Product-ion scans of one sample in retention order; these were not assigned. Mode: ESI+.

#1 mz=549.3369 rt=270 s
426.2710 999
301.1875 507
427.2747 244
300.1806 170
302.1915 81
156.0099 69
113.0582 63
299.1720 58
69.0323 54
390.2098 51
549.3340 45
390.1838 37
84.0803 33
425.2618 32

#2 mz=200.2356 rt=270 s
200.2349 999
116.1423 168
114.1271 19
117.1464 16
85.0996 13

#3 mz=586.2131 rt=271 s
586.2130 999
466.2280 93
430.1733 61
371.1547 34
456.1543 34
299.1371 27
238.0672 20
431.1757 17
457.1509 10
429.1876 9
464.2090 8
474.1619 7
328.1122 7
583.2026 7

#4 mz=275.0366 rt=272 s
158.9748 999
160.9720 548
129.0683 106
159.9787 64
122.9987 39
128.0611 28
205.0986 25
161.9746 21
150.0906 20
162.9695 20
91.0539 18
124.0045 15
240.0674 14
162.0225 11

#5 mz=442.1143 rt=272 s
442.1134 999
299.0609 800
300.0641 134
271.0662 122
317.0706 42
289.0751 30
272.0673 23
296.0533 11
297.0711 10
301.0649 9
180.1001 9
305.0576 8

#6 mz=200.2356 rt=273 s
200.2352 999
116.1420 188
158.9748 55

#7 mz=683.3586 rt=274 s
266.1004 999
194.1163 392
319.1993 230
303.1679 209
391.1823 164
267.1031 135
204.1007 124
220.0959 95
126.0903 56
320.1998 50
392.1879 49
195.1201 48
293.1852 45
304.1737 39

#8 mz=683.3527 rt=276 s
266.0981 999
194.1145 406
303.1662 291
319.1957 240
204.0982 176
267.1008 174
391.1784 145
220.0936 129
293.1828 90
126.0896 73
320.1999 61
392.1823 46
329.1787 41
176.1052 39

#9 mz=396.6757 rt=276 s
98.0041 999
127.0482 536
156.0447 434
214.1151 317
361.1854 296
116.0144 259
197.0888 189
131.0828 171
187.0864 169
304.1367 159
91.0529 142
117.0679 131
100.0738 122
260.1012 115

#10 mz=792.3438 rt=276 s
606.2634 999
607.2667 403
792.3423 156
608.2659 113
545.2485 91
562.2750 86
491.2567 70
448.2519 63
98.0043 62
446.2359 44
463.2628 41
546.2513 31
563.2792 30
187.0869 24

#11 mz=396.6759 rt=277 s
98.0045 999
127.0483 609
116.0148 334
214.1155 246
361.1853 212
197.0896 180
131.0837 173
91.0529 159
100.0743 141
156.0453 137
117.0681 129
304.1369 119
187.0871 99
303.1114 91

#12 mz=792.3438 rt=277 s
606.2645 999
607.2673 400
792.3434 145
608.2667 113
545.2500 104
562.2755 92
491.2577 79
98.0044 74
448.2529 71
446.2372 53
463.2635 46
546.2528 38
563.2786 33
100.0741 30

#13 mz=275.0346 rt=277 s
158.9736 999
160.9707 532
129.0675 101
159.9771 82
128.0598 36
205.0991 33
122.9968 27
161.9738 25
91.0536 18
124.0055 18
162.0213 16
162.9676 15
130.0723 11
204.0854 11

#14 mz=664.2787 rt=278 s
392.1933 999
113.0580 404
156.0090 354
393.1966 267
241.0969 243
508.2381 208
272.0547 165
69.0327 162
490.2285 141
254.0436 107
263.1710 99
509.2426 74
394.1934 71
202.1553 70

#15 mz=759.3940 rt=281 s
303.1696 999
280.1326 984
395.2325 952
270.1487 865
595.3465 504
470.2632 324
757.3369 298
396.2345 270
342.1349 207
252.1383 186
271.1513 172
596.3503 158
405.2163 149
304.1709 144

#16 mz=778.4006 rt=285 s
590.3012 999
591.3043 407
608.3117 324
609.3147 134
778.3988 107
448.2627 103
133.0874 102
592.3063 79
89.0607 69
124.0815 55
177.1127 53
503.2325 40
776.4423 38
776.1922 35

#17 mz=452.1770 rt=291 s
172.0031 999
124.0373 365
237.1908 241
108.0424 210
220.1654 195
202.1555 172
129.0665 167
120.0776 148
146.0945 128
257.0889 121
408.1884 100
173.0063 97
164.1048 69
173.9988 56

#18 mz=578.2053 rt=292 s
156.0084 999
245.1602 543
263.1693 382
202.1556 366
133.0833 269
129.0680 249
89.0581 243
423.2069 222
189.0996 177
146.0928 176
108.0415 138
177.1086 130
241.0986 115
124.0778 113

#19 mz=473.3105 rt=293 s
473.3103 999
471.2980 109
273.2216 68
172.0760 56
454.2874 53
84.0776 52
89.0594 52
231.1695 51
414.3339 50
449.2483 49
137.0587 48
471.3445 48

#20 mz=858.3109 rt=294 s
606.2593 999
607.2617 386
858.3127 205
608.2633 127
562.2723 95
545.2471 81
491.2511 78
448.2493 73
519.1942 66
98.0038 63
446.2336 47
100.0729 42
463.2576 40
563.2768 37

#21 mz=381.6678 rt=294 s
98.0036 999
127.0472 511
140.0492 331
116.0135 331
214.1146 199
361.1827 196
91.0529 188
252.1690 172
197.0874 148
131.0825 130
100.0726 129
117.0674 122
157.0970 96
159.0185 85

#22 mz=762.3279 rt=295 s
606.2595 999
607.2628 449
762.3270 173
545.2446 171
98.0034 155
562.2697 124
448.2487 118
491.2538 115
608.2642 103
446.2332 88
353.1559 73
266.0900 61
214.1129 61
463.2603 60

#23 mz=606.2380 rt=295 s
450.1958 999
214.0122 995
299.1003 686
113.0566 642
69.0323 424
451.1977 284
213.0287 251
202.1550 217
220.1630 176
144.0749 141
215.0151 135
122.0568 128
114.0598 112
449.2113 109

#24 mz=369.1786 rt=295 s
140.0497 999
127.0468 314
171.0916 288
91.0518 123
131.0822 118
117.0663 116
197.0866 104
141.0512 83
361.1836 75
100.0716 65
278.1483 65
142.0452 64
214.1139 61
143.0817 59

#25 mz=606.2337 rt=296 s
214.0117 999
450.1945 892
133.0833 717
299.0981 691
113.0570 603
69.0312 424
124.0775 412
89.0570 411
102.0658 362
177.1070 285
451.1981 261
146.0926 245
144.0736 230
220.1650 194

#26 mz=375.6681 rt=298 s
140.0496 999
98.0035 664
171.0910 355
127.0472 239
116.0137 150
91.0522 126
252.1689 120
117.0673 113
131.0829 106
361.1825 83
145.0939 82
141.0523 81
143.0806 80
159.0191 60

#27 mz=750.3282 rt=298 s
580.2445 999
536.2562 711
519.2306 584
581.2475 376
537.2592 258
465.2387 200
520.2334 199
171.0914 161
422.2349 160
98.0036 158
582.2462 103
252.1696 92
538.2596 72
361.1827 69

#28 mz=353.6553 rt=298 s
140.0497 999
98.0038 864
171.0913 417
138.0347 214
252.1661 184
131.0831 135
91.0524 114
127.0468 109
117.0669 100
141.0524 83
120.0774 71
99.9998 50
129.0671 50
169.0756 49

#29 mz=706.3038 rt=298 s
171.0917 999
536.2204 891
492.2307 613
140.0487 350
475.2056 312
537.2232 232
493.2337 224
98.0043 178
421.2144 163
252.1690 159
169.0765 132
172.0942 113
476.2111 108
422.2119 94

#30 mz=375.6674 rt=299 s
140.0493 999
98.0039 793
127.0469 298
171.0914 280
116.0125 179
91.0523 172
117.0672 172
131.0821 156
252.1693 126
138.0336 114
145.0946 105
361.1807 95
141.0522 87
125.0667 76

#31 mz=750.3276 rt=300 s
580.2436 999
536.2544 706
519.2293 680
581.2475 401
537.2587 262
465.2384 238
520.2322 212
98.0034 176
171.0903 171
422.2342 170
252.1667 103
582.2438 91
361.1813 89
466.2436 85

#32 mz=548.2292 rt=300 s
156.0075 999
392.1898 903
241.0945 421
113.0570 278
393.1934 232
422.2331 169
69.0321 133
202.1548 120
157.0099 99
245.1582 75
394.1890 62
158.0040 59
164.1026 53
200.1374 51

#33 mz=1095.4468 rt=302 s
392.1899 999
393.1925 353
113.0566 328
436.1775 144
394.1891 99
241.0941 89
548.2265 74
156.0072 56
69.0318 43
437.1805 38
418.1680 34
245.1584 32
504.2380 25
549.2292 23

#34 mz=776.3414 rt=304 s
606.2585 999
607.2607 545
545.2440 216
98.0033 164
562.2697 156
608.2598 151
448.2477 148
491.2526 142
446.2325 115
776.3408 98
463.2583 86
546.2466 79
563.2723 60
100.0731 57

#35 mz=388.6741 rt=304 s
98.0034 999
127.0470 813
140.0492 683
116.0135 511
214.1132 327
361.1815 273
171.0906 256
197.0871 227
131.0821 200
304.1339 199
91.0519 183
260.1000 169
159.0184 153
303.1084 152

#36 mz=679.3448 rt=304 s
448.2476 999
509.2620 696
465.2728 545
449.2520 302
510.2659 208
466.2748 187
361.1824 147
214.1122 114
197.0867 77
98.0029 70
606.2593 65
447.2675 56
127.0482 54
171.0903 53

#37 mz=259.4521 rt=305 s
140.0492 999
116.0134 592
98.0032 323
91.0519 246
127.0470 197
159.0180 171
171.0903 125
129.0666 102
117.0668 98
131.0820 90
100.0735 85
99.0135 76
141.0525 75
70.9933 65

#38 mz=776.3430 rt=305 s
606.2595 999
607.2617 517
545.2447 211
98.0035 163
562.2705 148
448.2483 144
608.2606 138
491.2532 136
446.2331 109
776.3416 93
463.2590 81
546.2474 73
563.2733 55
100.0732 52

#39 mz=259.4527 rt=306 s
140.0494 999
116.0135 562
98.0037 315
91.0522 270
127.0478 202
159.0184 170
171.0907 109
129.0662 101
117.0671 94
141.0526 92
99.0138 84
131.0820 76
100.0735 67
70.9934 51

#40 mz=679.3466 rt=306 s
448.2492 999
465.2746 587
509.2635 554
449.2511 357
466.2787 229
510.2629 169
361.1808 140
214.1131 134
100.0727 72
127.0473 63
98.0036 62
450.2545 60
511.2688 56
252.1673 49

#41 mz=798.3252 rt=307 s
798.3256 999
628.2409 206
629.2466 68
796.3059 53
442.1479 41
630.2416 29
443.1490 16
584.2505 13
361.1623 11
754.3484 11
684.3275 8
624.2573 8
623.2565 7
683.3199 7

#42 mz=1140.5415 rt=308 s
1140.5409 999
593.3181 950
594.3226 373
468.2364 315
1138.5248 221
469.2420 123
591.3019 118
595.3293 108
984.5002 74
748.3173 60
466.2248 58
592.3051 49
985.5056 49
804.3824 47

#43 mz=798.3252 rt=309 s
798.3270 999
628.2422 120
629.2337 79
442.1472 49
129.0986 44
607.2615 31
644.0086 31
411.2036 30
595.3455 30
584.2615 27
136.0702 26

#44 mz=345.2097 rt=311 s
285.1907 999
284.1950 358
345.2100 320
146.0558 253
147.0530 199
286.1926 194
161.0678 169
206.0622 164
184.0706 160
219.0713 160
162.0522 131
216.0613 89
172.0362 85
187.0817 84

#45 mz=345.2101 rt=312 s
285.1907 999
284.1967 438
146.0568 327
345.2104 306
184.0708 215
219.0709 190
286.1921 180
147.0536 172
161.0670 160
206.0640 155
187.0820 112
216.0618 104
185.0691 102
162.0530 102

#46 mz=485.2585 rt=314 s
162.1092 999
163.1099 164
140.0483 84
426.1789 75
483.2869 72
149.0941 60
249.1870 58

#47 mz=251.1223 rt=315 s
209.1133 999
153.0516 463
139.0357 421
135.0420 305
210.1167 89
136.0444 70
121.0289 47

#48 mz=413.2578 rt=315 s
413.2570 999
397.3017 113
159.1117 78
133.0975 75
213.1582 54
255.2101 49
157.1013 48

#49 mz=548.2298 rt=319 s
156.0076 999
202.1554 173
241.0945 167
392.1909 166
245.1594 160
69.0324 124
465.2366 86
113.0565 78
108.0422 66
111.0416 60
158.0035 58
429.2209 54
208.0947 53
157.0117 53

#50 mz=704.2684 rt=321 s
548.2306 999
113.0571 947
312.0465 489
549.2318 393
69.0320 377
397.1338 329
550.2338 116
199.9980 98
313.0489 78
436.1827 78
114.0611 65
643.9974 61
398.1364 59
245.1602 58

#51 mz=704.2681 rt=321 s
548.2284 999
113.0571 926
69.0323 550
312.0451 505
549.2349 348
397.1321 306
120.0799 133
114.0604 124
140.0502 87
398.1350 73
550.2374 70
701.2753 69
146.0961 65
313.0517 64

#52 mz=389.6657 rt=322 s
98.0038 999
140.0497 994
197.0702 728
252.1112 408
171.0904 332
198.0798 177
252.1705 174
141.0515 116
131.0846 94
117.0671 94
91.0516 71
341.1537 56
309.2502 54
127.0475 53

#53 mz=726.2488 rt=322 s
726.2477 999
113.0557 25
596.1824 23
552.1940 18
404.1834 18
443.3105 16

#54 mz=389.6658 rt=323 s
98.0037 999
140.0495 903
197.0700 713
171.0909 294
252.1099 286
131.0818 117
198.0784 110
252.1690 102
127.0473 89
141.0530 84
142.0466 66
91.0525 60
341.1561 58
99.9998 54

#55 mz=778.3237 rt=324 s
171.0915 999
252.1115 910
369.1494 850
341.1572 759
197.0703 487
140.0499 455
370.1534 204
606.2603 191
367.1355 181
253.1134 167
564.2495 155
342.1575 136
98.0016 104
172.0951 92

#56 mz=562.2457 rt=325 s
170.0229 999
406.2066 599
113.0568 334
69.0323 233
255.1093 155
122.0575 140
171.0252 124
263.1700 94
407.2084 94
202.1546 88
146.0930 66
120.0776 60
164.1042 50
408.2032 49

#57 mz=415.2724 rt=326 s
415.2713 999
357.2726 816
413.2526 218
133.0983 192
147.1124 187
339.2626 172
135.1134 171
358.2783 170
161.1297 166
201.1631 153
215.1739 140
119.0836 132
121.0993 129
187.1423 128

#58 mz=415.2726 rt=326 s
413.2565 999
415.2701 180
357.2707 126
147.1135 41
358.2745 38
135.1135 36
175.1452 34
107.0829 24
235.1645 23
339.2618 22
121.0985 22
261.1787 20
149.1289 19
201.1613 18

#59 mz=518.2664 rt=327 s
429.2215 999
447.2307 997
465.2397 701
431.2340 591
449.2458 537
413.2266 535
411.2112 288
395.2180 273
430.2265 266
448.2332 265
414.2305 241
467.2523 226
432.2380 194
515.3544 179

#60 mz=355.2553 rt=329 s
309.2509 999
145.0976 792
149.1295 342
355.2545 268
199.1433 226
310.2535 172
201.1591 139
213.1584 138
159.1131 133
109.0985 131
147.1133 131
119.0827 120
215.1741 118
133.0988 104

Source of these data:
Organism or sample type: Homo sapiens
Acquired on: maXis
Preparation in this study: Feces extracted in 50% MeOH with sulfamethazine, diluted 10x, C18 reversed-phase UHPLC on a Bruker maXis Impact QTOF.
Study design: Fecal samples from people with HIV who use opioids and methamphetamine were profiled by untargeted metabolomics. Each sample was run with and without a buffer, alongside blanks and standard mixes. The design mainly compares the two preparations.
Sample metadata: extract: 50% methanol; clinical group: HIV infection with opioid and methamphetamine addiction; material: feces; treatment: no buffer; method: C18 RP-UHPLC, Bruker maXis Impact
Dataset: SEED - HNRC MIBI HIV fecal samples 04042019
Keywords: CMI, SEED, HIV, fecal, Human
